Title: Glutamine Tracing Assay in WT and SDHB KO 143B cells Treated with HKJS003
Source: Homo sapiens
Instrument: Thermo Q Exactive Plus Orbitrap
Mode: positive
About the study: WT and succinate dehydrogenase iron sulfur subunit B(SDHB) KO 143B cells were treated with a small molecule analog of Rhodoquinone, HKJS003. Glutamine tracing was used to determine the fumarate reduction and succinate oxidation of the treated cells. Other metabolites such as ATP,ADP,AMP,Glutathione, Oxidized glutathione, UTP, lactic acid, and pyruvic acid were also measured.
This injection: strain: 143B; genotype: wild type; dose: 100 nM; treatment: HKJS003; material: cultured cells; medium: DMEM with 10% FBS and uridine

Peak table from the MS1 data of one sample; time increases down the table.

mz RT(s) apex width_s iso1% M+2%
72.056 482 2.0e5 11 - -
270.094 482 1.8e5 7 - -
115.051 482 1.7e5 14 - -
646.283 483 4.8e5 9 - -
142.087 483 2.8e5 10 - -
261.604 484 5.4e5 10 - -
166.027 484 2.2e5 16 - -
98.983 484 1.9e5 10 - -
115.070 484 1.5e5 13 - -
263.146 486 4.2e5 14 - -
469.198 486 3.6e5 14 - -
87.056 486 1.8e5 11 - -
71.073 486 1.6e5 11 - -
523.199 487 5.0e5 11 - -
662.211 489 4.9e5 6 - -
258.168 489 3.7e5 6 - -
258.057 489 3.4e5 9 - -
132.057 489 3.4e5 9 - -
343.164 489 2.1e5 21 - -
445.163 490 2.8e5 16 - -
102.128 492 3.9e5 139 - -
229.118 493 4.7e5 11 - -
182.165 493 3.9e5 35 - -
90.062 493 2.7e5 10 - -
111.056 493 2.4e5 36 - -
128.018 496 5.0e5 14 - -
95.061 496 4.8e5 65 - -
529.131 496 2.8e5 13 - -
363.087 497 4.7e5 23 - -
152.087 497 4.3e5 16 - -
148.074 497 3.8e5 13 - -
112.071 497 3.4e5 16 - -
89.028 497 2.4e5 14 - -
118.053 499 5.3e5 16 - -
87.049 499 4.3e5 13 - -
73.790 499 3.5e5 8 - -
75.057 499 2.0e5 14 - -
217.083 500 3.4e5 18 - -
129.139 500 3.3e5 68 - -
542.068 500 2.8e5 10 - -
